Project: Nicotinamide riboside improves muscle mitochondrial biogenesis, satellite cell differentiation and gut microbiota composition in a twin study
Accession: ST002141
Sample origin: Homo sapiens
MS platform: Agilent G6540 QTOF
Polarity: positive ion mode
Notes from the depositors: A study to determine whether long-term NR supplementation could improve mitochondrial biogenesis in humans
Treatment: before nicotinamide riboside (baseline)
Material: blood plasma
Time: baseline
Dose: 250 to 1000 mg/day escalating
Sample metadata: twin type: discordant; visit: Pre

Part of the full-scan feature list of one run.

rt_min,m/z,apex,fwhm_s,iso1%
5.23,156.948,4.9e2,13,-
5.24,266.171,4.9e2,4,-
5.25,571.456,4.5e2,11,-
5.26,205.068,1.8e3,2,-
5.26,265.115,5.7e2,16,-
5.27,250.177,1.1e3,9,-
5.27,295.212,6.7e2,24,-
5.27,497.423,4.3e2,31,-
5.27,288.087,4.1e2,4,-
5.28,82.945,6.2e2,10,-
5.28,237.232,4.9e2,7,-
5.28,322.285,4.8e2,7,-
5.29,424.362,1.5e3,33,28
5.29,228.196,7.7e2,34,-
5.29,114.064,5.7e2,16,-
5.29,173.128,4.7e2,4,-
5.29,172.108,4.0e2,11,-
5.30,409.369,4.5e2,10,-
5.30,363.308,4.1e2,6,-
5.31,140.068,1.6e3,21,-
5.31,364.341,9.1e2,67,-
5.31,156.113,7.0e2,5,-
5.31,109.076,4.3e2,35,-
5.32,559.515,6.5e2,9,-
5.32,208.133,6.1e2,23,-
5.32,213.196,4.3e2,18,-
5.32,212.176,3.8e2,7,-
5.33,359.124,1.9e3,18,-
5.33,137.079,1.4e3,2,-
5.33,599.232,1.1e3,3,-
5.33,289.072,5.9e2,13,-
5.33,702.535,4.1e2,9,-
5.33,90.935,3.8e2,7,-
5.34,123.044,2.1e3,4,-
5.34,501.197,1.6e3,16,-
5.34,416.146,1.2e3,7,-
5.34,685.433,9.8e2,20,-
5.34,119.048,8.9e2,2,-
5.34,142.097,8.0e2,9,-
5.34,138.058,6.5e2,26,-
5.34,528.196,4.7e2,12,-
5.34,337.140,4.6e2,6,-
5.34,472.171,4.4e2,14,-
5.34,457.157,4.2e2,6,-
5.34,403.147,4.2e2,7,-
5.35,171.186,4.3e2,4,-
5.35,378.325,4.0e2,6,-
5.36,226.157,6.4e2,8,-
5.36,227.175,6.3e2,13,-
5.36,334.136,5.6e2,17,-
5.36,256.177,5.0e2,9,-
5.36,145.985,4.3e2,15,-
5.36,429.053,3.8e2,10,-
5.37,413.265,1.7e3,21,45
5.37,222.113,1.1e3,19,-
5.37,266.172,8.6e2,19,-
5.37,245.159,8.0e2,2,-
5.37,145.097,7.0e2,10,-
5.37,295.208,5.2e2,7,-
5.37,281.197,4.3e2,16,-
5.38,148.098,6.4e2,5,-
5.38,155.081,5.7e2,8,-
5.38,497.423,5.1e2,6,-
5.38,141.066,4.6e2,9,-
5.39,386.125,1.0e3,20,-
5.39,237.232,6.8e2,7,-
5.39,277.144,4.7e2,4,-
5.39,384.341,4.6e2,5,-
5.39,174.127,3.8e2,9,-
5.39,224.093,3.7e2,5,-
5.40,105.042,1.3e3,18,-
5.40,322.281,4.6e2,6,-
5.41,148.096,1.0e3,13,-
5.41,143.082,7.0e2,3,-
5.41,315.086,5.0e2,9,-
5.41,196.149,4.5e2,6,-
5.41,391.341,4.4e2,7,-
5.42,367.142,9.6e2,12,-
5.42,240.094,8.3e2,2,-
5.42,502.197,6.1e2,12,-
5.42,196.125,4.8e2,20,-
5.42,128.081,4.7e2,5,-
5.43,145.077,4.7e2,5,-
5.43,164.126,3.8e2,7,-
5.44,615.483,4.2e2,12,-
5.44,425.365,4.0e2,8,-
5.45,241.131,1.3e3,4,-
5.45,408.367,1.1e3,12,-
5.45,390.103,5.8e2,6,-
5.45,210.159,4.8e2,6,-
5.45,187.078,4.8e2,11,-
5.45,388.353,4.3e2,10,-
5.46,361.326,2.2e3,16,24
5.46,220.030,1.5e3,10,-
5.46,188.104,1.1e3,4,-
5.46,450.316,6.7e2,24,43
5.46,309.224,6.1e2,16,-
5.46,265.024,4.9e2,7,-
5.46,412.086,4.3e2,12,-
5.46,122.054,4.2e2,4,-
5.47,221.025,1.8e3,12,-
5.47,105.954,1.1e3,22,-
5.47,152.071,5.6e2,4,-
5.47,599.231,4.3e2,10,-
5.47,628.495,4.0e2,17,-
5.47,394.162,3.9e2,15,-
5.48,80.948,1.5e3,13,-
5.48,288.089,6.5e2,11,-
5.48,209.137,6.1e2,26,-
5.48,686.437,5.1e2,24,-
5.48,139.051,3.9e2,7,-
5.48,644.494,3.9e2,11,-
5.48,242.223,3.8e2,16,-
5.49,284.293,9.2e2,3,-
5.49,202.068,5.7e2,12,-
5.49,408.306,5.1e2,6,-
5.49,300.200,4.0e2,7,-
5.49,441.292,3.9e2,8,-
5.49,265.117,3.8e2,4,-
5.50,173.090,1.1e3,5,-
5.50,406.330,9.3e2,7,-
5.50,391.281,8.7e2,8,-
5.50,407.072,6.8e2,5,-
5.50,330.096,6.2e2,18,-
5.50,145.049,4.7e2,10,-
5.50,557.443,4.6e2,7,-
5.50,90.935,4.6e2,4,-
5.50,226.125,4.6e2,7,-
5.51,145.097,6.3e2,9,-
5.51,244.080,4.9e2,12,-
5.51,414.264,4.5e2,4,-
5.51,195.185,3.7e2,13,-
5.52,413.082,2.0e3,11,-
5.52,391.101,1.9e3,9,-
5.52,406.327,1.1e3,21,41
5.52,237.167,9.4e2,6,-
5.52,199.103,7.5e2,13,-
5.52,377.320,7.5e2,5,-
5.52,376.296,7.3e2,3,-
5.52,571.457,6.8e2,9,-
5.52,142.948,3.9e2,5,-
5.53,180.087,2.0e3,13,-
5.53,171.186,5.0e2,3,-
5.53,256.173,5.0e2,5,-
5.54,339.343,7.9e2,12,-
5.54,161.092,7.9e2,4,-
5.54,267.175,5.7e2,7,-
5.54,212.174,4.3e2,7,-
5.55,173.128,1.4e3,4,-
5.55,336.312,6.3e2,9,-
5.55,145.985,5.6e2,10,-
5.55,272.234,5.5e2,7,-
5.56,380.334,1.1e3,5,-
5.56,79.990,8.6e2,21,-
5.56,225.132,7.9e2,7,-
5.56,231.085,5.4e2,13,-
5.56,165.110,4.6e2,16,-
5.56,244.192,3.7e2,6,-
5.57,157.133,5.1e2,18,-
5.57,139.049,4.7e2,6,-
5.57,409.369,4.4e2,17,-
5.57,281.193,4.2e2,10,-
5.57,135.044,4.0e2,6,-
5.57,57.033,3.9e2,10,-
5.58,256.176,6.3e2,4,-
5.58,392.287,5.4e2,5,-
5.58,174.127,4.7e2,9,-
5.58,312.324,4.2e2,7,-
5.58,211.143,3.8e2,5,-
5.59,295.000,2.0e3,2,-
5.59,441.997,1.9e3,2,-
5.59,148.003,1.9e3,2,-
5.59,316.983,1.6e3,3,-
5.59,309.231,4.9e2,3,-
5.59,187.058,4.6e2,7,-
5.59,572.232,4.6e2,4,-
5.59,363.311,4.0e2,10,-
5.60,212.104,1.5e3,3,-
5.60,210.160,6.7e2,6,-
5.62,383.392,6.4e2,4,-
5.63,134.967,6.9e2,5,-
5.63,133.083,5.6e2,4,-
5.63,267.180,4.5e2,10,-
5.64,230.096,1.6e3,3,-
5.64,281.196,5.1e2,6,-
5.64,156.949,4.0e2,7,-
5.65,199.131,1.3e3,9,-
5.65,145.076,5.3e2,9,-
5.65,235.131,4.3e2,5,-
5.66,173.079,2.1e3,3,-
5.66,413.265,1.5e3,4,-
5.66,250.179,9.7e2,6,-
5.66,226.159,6.9e2,19,-
5.66,217.106,6.4e2,4,-
5.66,125.032,6.3e2,5,-
5.67,199.128,1.8e3,9,-
5.67,158.964,1.5e3,5,-
5.67,294.939,1.4e3,3,-
5.67,362.926,1.3e3,3,-
5.67,144.064,1.1e3,6,-
5.67,105.042,8.5e2,4,-
5.67,250.176,7.7e2,6,-
5.67,559.517,3.8e2,6,-
5.68,217.155,1.4e3,3,-
5.68,377.326,6.6e2,43,-
5.68,395.355,6.5e2,32,-
5.68,133.982,5.0e2,3,-
5.68,527.438,4.8e2,5,-
5.68,435.326,4.2e2,6,-
5.68,378.323,3.7e2,7,-
5.69,295.211,8.8e2,35,-
5.69,57.034,7.0e2,6,-
5.69,195.186,6.1e2,3,-
5.69,181.134,5.6e2,3,-
5.69,90.935,5.4e2,17,-
5.69,361.020,5.3e2,5,-
5.69,174.123,4.1e2,9,-
5.70,203.103,9.3e2,5,-
5.70,56.049,8.7e2,7,-
5.70,541.450,3.8e2,6,-
5.70,117.066,3.7e2,9,-
5.70,160.097,3.7e2,8,-
5.71,208.133,6.4e2,18,-
5.71,89.059,4.8e2,29,-
5.71,213.196,4.3e2,6,-
5.72,527.433,7.4e2,16,-
5.72,469.391,5.5e2,7,-
5.72,138.056,4.8e2,7,-
5.73,317.055,7.4e2,14,-
5.73,784.527,7.4e2,5,55
5.73,565.565,6.5e2,5,-
5.73,383.397,5.4e2,11,-
5.73,600.462,5.2e2,9,-
5.73,664.450,5.0e2,7,-
5.74,227.174,8.3e2,4,-
5.74,556.444,7.1e2,20,-
5.74,513.417,6.9e2,7,-
5.75,223.154,1.1e3,10,-
5.75,395.357,7.6e2,35,-
5.75,111.056,4.1e2,7,-
5.75,428.379,4.0e2,3,-
5.76,123.055,4.8e2,11,-
5.78,453.394,4.7e2,11,-
5.79,136.048,2.1e3,2,-
5.79,212.147,1.2e3,13,-
5.79,114.066,1.1e3,3,-
5.79,170.032,9.8e2,3,-
5.79,262.037,8.6e2,2,-
5.80,156.112,3.8e2,16,-
5.81,157.170,1.8e3,8,-
5.81,333.298,7.2e2,9,-
5.81,158.153,6.8e2,6,-
5.81,409.374,4.1e2,4,-
5.81,197.129,3.8e2,6,-
5.82,229.199,4.8e2,3,-
5.82,165.113,4.1e2,9,-
5.83,212.103,1.9e3,2,-
5.83,225.131,8.6e2,3,-
5.83,600.468,7.1e2,14,-
5.84,180.087,1.1e3,6,-
5.84,195.186,4.9e2,7,-
5.85,537.539,9.3e2,4,-
5.85,427.391,7.7e2,2,-
5.85,251.184,7.4e2,31,-
5.85,161.091,7.4e2,4,-
5.85,428.387,7.0e2,7,-
5.85,162.076,6.7e2,3,-
5.85,203.104,6.4e2,6,-
5.85,146.081,6.4e2,4,-
5.85,138.060,5.9e2,4,-
5.85,212.175,5.8e2,4,-
5.85,416.148,5.8e2,4,-
5.85,752.501,4.8e2,4,-
5.85,152.101,4.6e2,4,-
5.85,182.138,4.6e2,3,-
5.85,257.221,4.4e2,8,-
5.86,86.060,1.2e3,2,-
5.86,244.191,8.7e2,21,-
5.86,199.130,8.0e2,4,-
5.86,210.160,7.7e2,5,-
5.86,209.137,5.8e2,9,-
5.86,409.370,4.0e2,11,-
5.86,272.232,3.7e2,5,-
5.87,168.123,1.2e3,45,-
5.87,211.107,8.8e2,3,-
5.87,245.949,6.4e2,2,-
5.87,784.529,5.3e2,4,-
5.87,276.197,5.1e2,8,-
5.88,239.150,9.2e2,20,-
5.89,512.415,1.3e3,29,-
5.89,198.088,1.1e3,4,-
5.89,496.420,9.9e2,19,-
5.89,316.321,4.3e2,15,-
5.89,312.327,3.8e2,19,-
5.90,151.048,1.3e3,2,-
5.90,237.232,5.9e2,21,-
5.91,140.043,1.2e3,3,-
5.91,173.030,1.0e3,3,-
5.91,246.144,8.7e2,5,-
5.91,237.168,8.6e2,3,-
5.92,247.093,1.8e3,2,-
5.92,188.102,6.7e2,4,-
5.92,281.193,5.1e2,6,-
5.93,197.128,4.6e2,7,-
5.93,679.510,4.3e2,56,-
5.93,391.338,3.9e2,4,-
5.93,381.340,3.8e2,20,-
5.94,64.016,2.0e3,20,-
5.94,167.014,4.6e2,8,-
5.94,513.417,4.5e2,47,-
5.95,130.159,2.0e3,34,14
5.95,261.144,1.3e3,3,-
5.95,251.185,7.3e2,18,-
5.95,185.126,4.4e2,4,-
5.95,196.151,4.0e2,7,-
5.96,453.398,5.5e2,21,-
5.96,312.238,4.8e2,13,-
5.96,242.222,4.4e2,9,-
5.96,107.070,4.1e2,4,-
5.96,316.319,3.7e2,4,-
5.97,122.054,1.0e3,12,-
5.97,556.439,8.5e2,7,-
5.97,225.130,7.0e2,6,-
5.97,178.108,4.7e2,9,-
5.98,526.430,2.0e3,128,-
5.98,237.171,1.0e3,6,-
5.98,148.096,8.4e2,7,-
5.98,416.146,6.5e2,15,-
5.98,243.290,5.6e2,8,-
5.98,142.947,5.2e2,9,-
5.98,158.173,4.4e2,4,-
5.98,572.236,3.8e2,10,-
5.99,164.030,1.6e3,4,-
5.99,56.049,1.6e3,4,-
5.99,198.160,1.3e3,9,-
5.99,212.145,1.0e3,7,-
5.99,483.408,9.6e2,29,-
5.99,189.088,8.4e2,5,-
5.99,196.124,5.2e2,8,-
5.99,628.498,4.7e2,27,-
6.00,311.314,6.3e2,13,-
6.00,133.083,5.6e2,6,-
6.00,385.350,4.6e2,10,-
6.00,557.446,4.5e2,9,-
6.00,169.096,3.8e2,6,-
6.01,189.124,1.1e3,2,-
6.01,155.081,6.5e2,15,-
6.01,257.221,4.0e2,6,-
6.02,197.090,8.0e2,5,-
6.02,203.113,7.8e2,10,-
6.02,308.294,7.5e2,42,-
6.02,276.196,7.4e2,15,-
6.03,496.420,9.9e2,38,34
6.03,187.057,6.7e2,5,-
6.03,138.057,6.3e2,15,-
6.03,644.494,4.3e2,19,-
6.03,161.091,3.8e2,4,-
6.03,325.201,3.7e2,10,-
6.04,193.142,8.1e2,59,-
6.04,223.992,4.7e2,7,-
6.04,281.197,3.7e2,7,-
6.05,184.071,1.4e3,5,-
6.05,209.139,8.4e2,7,-
6.05,129.102,7.6e2,16,-
6.05,211.143,5.2e2,9,-
6.05,112.039,4.6e2,4,-
6.05,469.391,4.5e2,11,-
6.05,161.070,4.0e2,3,-
6.06,174.123,4.2e2,6,-
6.07,310.311,1.7e3,45,-
6.07,663.454,1.4e3,23,-
6.07,262.127,7.2e2,4,-
6.07,414.269,4.4e2,10,-
6.07,702.535,4.3e2,16,-
6.07,242.221,3.7e2,6,-
6.08,284.295,1.4e3,41,18
6.08,436.338,5.9e2,24,-
6.08,103.050,3.8e2,2,-
6.09,139.123,1.2e3,16,-
6.09,179.127,6.4e2,10,-
6.09,336.315,5.6e2,8,-
6.09,149.023,4.8e2,6,-
6.09,59.059,4.3e2,5,-
6.09,211.085,4.1e2,5,-
6.09,216.969,4.0e2,5,-
6.09,133.078,3.9e2,7,-
6.10,150.112,8.9e2,21,-
6.10,226.161,7.4e2,11,-
6.10,322.287,6.3e2,3,-
6.10,266.222,6.2e2,31,-
6.10,155.083,5.4e2,4,-
6.10,176.103,5.3e2,7,-
6.10,123.055,4.8e2,10,-
6.11,707.490,5.6e2,18,-
6.11,226.178,4.0e2,5,-
6.12,380.336,1.3e3,41,-
6.12,382.379,1.2e3,12,-
6.12,142.947,3.8e2,10,-
6.12,250.178,3.8e2,12,-
6.13,309.298,4.4e2,4,-
